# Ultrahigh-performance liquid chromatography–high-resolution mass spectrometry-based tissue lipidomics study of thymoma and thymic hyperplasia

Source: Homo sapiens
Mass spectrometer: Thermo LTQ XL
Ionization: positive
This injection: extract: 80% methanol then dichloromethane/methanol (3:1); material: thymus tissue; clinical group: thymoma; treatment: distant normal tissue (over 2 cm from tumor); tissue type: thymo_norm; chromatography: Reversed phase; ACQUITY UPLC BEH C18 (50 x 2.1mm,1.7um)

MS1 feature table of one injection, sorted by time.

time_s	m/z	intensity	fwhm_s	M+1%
40	196.740	4.3e4	5	-
40	432.219	4.2e4	9	22
40	283.741	3.7e4	10	-
40	256.227	3.0e4	6	-
40	244.263	2.9e4	6	-
40	170.066	2.9e4	13	-
40	478.319	2.7e4	7	-
40	198.629	2.7e4	7	-
40	460.293	2.6e4	8	-
40	555.523	2.2e4	4	-
40	646.268	2.1e4	9	65
40	429.276	1.9e4	7	-
40	965.864	1.5e4	9	-
40	242.240	1.4e4	6	-
40	115.068	1.4e4	9	-
40	267.243	1.3e4	4	-
40	198.619	1.2e4	8	-
40	315.387	1.1e4	7	-
40	724.278	1.0e4	9	-
40	268.227	8.6e3	4	-
40	1142.262	8.6e3	9	-
40	196.659	7.6e3	10	-
41	304.299	5.5e4	4	-
41	489.301	3.3e4	9	-
41	460.247	3.1e4	6	-
41	273.493	2.1e4	11	-
41	706.268	1.8e4	10	-
41	186.221	1.5e4	4	-
41	488.262	1.4e4	8	-
41	354.226	1.1e4	6	-
41	446.252	9.8e3	12	-
41	294.242	9.3e3	8	-
41	707.281	9.3e3	7	-
41	619.258	7.3e3	7	-
41	151.035	6.7e3	8	-
42	316.284	4.5e4	6	-
42	871.326	2.1e4	8	-
42	461.293	1.4e4	5	-
42	312.159	1.2e4	6	-
42	482.689	1.1e4	6	-
42	518.285	1.0e4	5	-
42	388.341	9.8e3	8	-
42	492.270	7.8e3	8	-
42	136.061	5.3e3	8	-
43	288.289	4.5e4	6	-
43	686.459	1.9e4	4	36
43	230.243	1.2e4	4	-
43	189.097	8.3e3	11	-
43	434.382	2.8e4	5	-
43	196.735	2.6e4	12	-
43	386.325	2.1e4	7	-
43	286.201	2.0e4	5	-
43	723.293	1.9e4	6	-
43	170.096	1.7e4	4	-
43	724.296	1.4e4	4	-
43	436.267	1.4e4	5	-
43	631.256	1.3e4	5	-
43	198.623	1.2e4	16	-
43	760.531	1.2e4	6	-
43	364.143	1.1e4	4	-
43	324.274	8.6e3	5	-
43	737.311	6.9e3	4	-
44	322.237	8.1e4	4	9
44	220.112	7.9e4	4	-
44	708.284	7.6e4	5	44
44	145.169	4.7e4	8	-
44	716.506	3.8e4	6	42
44	616.174	1.9e4	4	-
44	398.151	1.5e4	6	43
44	664.159	1.4e4	5	-
44	130.086	9.4e3	9	-
44	111.091	9.4e3	11	-
44	382.294	7.0e3	5	-
44	314.232	6.7e3	4	-
44	351.307	5.8e3	4	-
44	141.113	5.7e3	8	-
44	257.222	5.1e3	7	-
45	542.321	3.5e4	5	28
45	280.248	3.2e4	5	-
45	619.161	2.4e4	6	38
45	679.216	1.3e4	5	-
45	399.158	9.4e3	6	-
45	272.295	9.3e3	8	-
45	286.237	7.8e3	7	-
45	414.282	7.7e3	5	-
45	646.148	6.9e3	4	-
45	638.328	6.3e3	5	-
45	431.382	6.3e3	5	-
45	752.510	5.5e3	5	-
46	346.339	5.4e4	5	-
46	117.138	4.1e4	11	-
46	797.311	2.6e4	5	46
46	528.215	2.1e4	5	-
46	328.357	2.0e4	5	-
46	678.210	1.6e4	7	-
46	171.149	1.4e4	8	-
46	664.459	1.2e4	4	-
46	442.314	1.2e4	5	-
46	280.263	8.7e3	6	-
46	528.409	7.3e3	4	-
